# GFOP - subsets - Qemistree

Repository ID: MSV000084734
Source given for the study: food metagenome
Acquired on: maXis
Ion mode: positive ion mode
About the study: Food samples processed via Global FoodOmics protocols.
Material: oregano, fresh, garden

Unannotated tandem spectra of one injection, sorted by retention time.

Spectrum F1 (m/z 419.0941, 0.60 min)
135.043 9
173.039 8
174.043 11
187.034 6
196.039 8
218.999 6
219.023 7
221.043 100
222.043 15
227.024 5

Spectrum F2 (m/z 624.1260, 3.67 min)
271.061 26
272.064 4
393.970 3
475.992 2
477.991 4
540.006 11
558.017 4
622.030 100

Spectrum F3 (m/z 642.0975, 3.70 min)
271.061 28
287.056 100
288.056 13
289.073 7
293.043 19
345.027 6
375.058 9
463.078 5
469.081 7
639.126 6

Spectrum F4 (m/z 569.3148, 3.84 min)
287.053 3
569.315 100

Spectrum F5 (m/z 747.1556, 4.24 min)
209.045 22
295.061 32
321.040 22
399.088 99
400.091 24
461.087 68
462.091 20
489.081 36
521.109 100
522.111 29

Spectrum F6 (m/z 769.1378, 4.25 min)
231.026 13
323.058 8
561.102 15
571.087 12
572.089 8
577.067 8
589.096 100
590.099 31
591.102 9
769.136 84

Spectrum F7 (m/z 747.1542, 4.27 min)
163.039 31
209.046 31
295.062 39
323.056 27
399.086 100
400.089 27
461.087 76
489.079 34
521.110 100
522.110 24

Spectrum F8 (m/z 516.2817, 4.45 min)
135.041 8
139.037 13
163.039 12
181.051 6
295.062 26
317.039 26
323.059 15
513.271 5
514.278 6
516.283 100

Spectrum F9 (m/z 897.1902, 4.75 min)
135.043 4
163.039 100
164.043 10
181.048 6
295.060 16
313.073 9
339.051 29
357.060 19
519.100 4
537.105 7

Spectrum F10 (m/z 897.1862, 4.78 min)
163.039 100
164.043 8
181.049 8
295.061 16
313.073 6
339.051 19
340.054 6
357.063 16
493.109 6
537.100 5

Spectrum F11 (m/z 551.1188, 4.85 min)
135.044 15
139.038 31
145.029 21
153.056 24
163.040 9
177.055 100
178.059 11
181.050 11
321.040 17
381.116 13

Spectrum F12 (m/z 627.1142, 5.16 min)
401.070 7
402.069 6
429.061 96
430.064 28
447.070 15
477.997 7
542.011 10
623.034 12
624.034 100
625.037 15

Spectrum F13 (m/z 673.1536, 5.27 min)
163.040 100
164.042 7
181.050 11
295.061 27
296.065 7
313.071 15
319.061 6
331.081 6
493.112 15
494.117 7

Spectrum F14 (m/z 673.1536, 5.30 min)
135.044 6
139.039 10
151.039 10
163.039 100
164.041 10
267.066 7
295.061 14
313.072 17
365.067 8
493.116 21

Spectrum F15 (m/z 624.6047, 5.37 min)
393.972 2
455.989 2
475.994 3
477.990 4
540.007 11
558.015 4
622.029 100
623.031 17

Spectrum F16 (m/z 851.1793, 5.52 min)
163.039 100
164.043 16
293.046 11
294.053 20
295.057 10
312.063 14
473.089 11
491.098 29
492.105 57
493.109 16

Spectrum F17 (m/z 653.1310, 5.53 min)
293.046 28
294.052 62
295.059 61
311.057 20
312.064 100
313.068 14
473.084 17
491.097 16
492.107 44
493.109 14

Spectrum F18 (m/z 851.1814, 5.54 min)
163.039 100
293.045 14
294.052 24
295.058 13
312.063 22
473.086 18
491.098 37
492.106 92
493.109 23
653.128 16

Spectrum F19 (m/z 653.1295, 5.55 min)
163.040 11
293.046 21
294.052 59
295.059 65
311.054 16
312.063 100
313.065 17
473.085 17
491.097 18
492.104 42

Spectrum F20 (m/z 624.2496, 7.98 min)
475.992 2
477.990 4
540.005 11
558.016 4
622.029 100

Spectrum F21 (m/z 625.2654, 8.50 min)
393.970 4
413.976 3
455.987 3
475.994 3
477.990 5
540.006 14
558.016 4
622.029 100
623.032 24
625.265 3

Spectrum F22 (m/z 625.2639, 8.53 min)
393.970 3
455.987 2
475.995 3
477.989 5
540.006 12
541.006 2
558.018 4
622.029 100
623.033 26

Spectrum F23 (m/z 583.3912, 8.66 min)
117.090 3
389.256 3
583.392 100

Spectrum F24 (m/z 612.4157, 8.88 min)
561.370 3
612.413 100

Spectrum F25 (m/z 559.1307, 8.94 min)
223.064 6
225.064 8
227.039 3
287.004 4
299.062 6
301.059 7
356.073 4
357.065 13
373.098 4
559.132 100

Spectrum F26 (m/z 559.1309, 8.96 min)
224.064 4
225.062 8
226.044 4
227.041 5
287.007 5
299.063 6
301.057 4
357.067 8
358.072 4
559.131 100

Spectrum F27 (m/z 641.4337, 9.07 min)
389.263 4
641.435 100

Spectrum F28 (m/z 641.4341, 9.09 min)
287.058 3
447.291 4
641.435 100

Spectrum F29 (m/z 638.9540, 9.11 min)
575.270 26
576.271 46
607.270 12
607.292 16
608.296 16
635.283 35
636.287 100
637.290 21

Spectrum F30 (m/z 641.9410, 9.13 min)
639.295 9
641.939 100

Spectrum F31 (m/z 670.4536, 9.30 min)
505.338 4
622.031 13
623.027 4
670.458 100

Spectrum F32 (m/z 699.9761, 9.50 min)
603.537 11
699.977 100

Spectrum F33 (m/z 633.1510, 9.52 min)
223.065 8
224.065 5
225.061 5
287.012 6
355.076 8
356.072 8
357.071 16
361.025 5
373.096 5
633.151 100

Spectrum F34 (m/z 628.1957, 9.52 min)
223.064 45
225.046 19
281.052 17
285.011 32
299.061 46
355.070 100
356.069 28
357.069 17
359.032 21
371.102 19

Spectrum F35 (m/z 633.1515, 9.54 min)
223.064 7
225.060 9
283.053 5
287.007 5
299.064 7
301.063 6
355.071 10
356.072 10
357.070 19
633.149 100

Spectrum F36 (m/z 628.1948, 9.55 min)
223.064 58
225.043 28
281.049 18
285.009 20
299.063 49
355.071 100
356.072 32
357.073 17
359.031 16
371.099 19

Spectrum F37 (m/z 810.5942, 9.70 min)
146.983 18
184.074 100
185.075 4
265.251 3
605.545 5
627.535 11
628.539 6
751.530 15
752.529 3
810.598 19

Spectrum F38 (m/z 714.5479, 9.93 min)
250.252 16
254.248 7
262.253 100
263.255 13
280.268 17
504.483 9
516.479 15
517.484 9
518.496 6
534.489 20

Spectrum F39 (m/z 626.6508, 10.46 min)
190.903 6
477.996 4
540.001 8
541.012 12
542.016 8
559.016 7
622.042 3
623.030 100
624.033 76
625.036 8

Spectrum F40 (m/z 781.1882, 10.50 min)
184.075 9
223.065 6
299.063 7
301.059 5
355.070 11
356.071 11
357.071 14
361.026 7
431.088 4
781.186 100

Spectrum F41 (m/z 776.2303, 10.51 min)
223.064 40
225.046 18
285.009 15
299.065 41
355.072 100
356.070 18
357.069 17
359.028 23
371.105 40
429.084 18

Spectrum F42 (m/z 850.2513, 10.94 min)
223.063 23
285.009 18
299.062 38
355.071 100
356.072 43
357.069 21
359.030 31
371.104 42
372.103 20
429.090 19

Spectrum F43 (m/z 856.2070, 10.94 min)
299.064 9
301.061 7
355.067 11
356.070 19
357.070 14
358.069 8
359.031 6
361.022 7
601.520 8
856.209 100

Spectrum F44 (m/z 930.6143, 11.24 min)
226.953 4
417.245 3
591.368 4
794.609 9
795.606 5
926.778 3
930.618 100

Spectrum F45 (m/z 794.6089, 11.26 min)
190.902 5
794.615 100

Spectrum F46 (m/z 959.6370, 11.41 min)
475.295 4
591.366 6
649.431 4
766.508 4
897.766 6
898.748 3
957.162 4
957.655 6
959.637 100

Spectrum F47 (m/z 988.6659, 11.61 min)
649.415 5
923.762 15
924.762 15
986.713 6
988.657 100

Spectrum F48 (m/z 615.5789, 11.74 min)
80.949 3
615.581 100

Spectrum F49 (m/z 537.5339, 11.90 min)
158.962 3
281.294 14
282.280 100
283.282 25
299.308 23
300.310 8
381.797 2
537.534 6

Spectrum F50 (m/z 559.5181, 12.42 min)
226.956 5
559.516 100
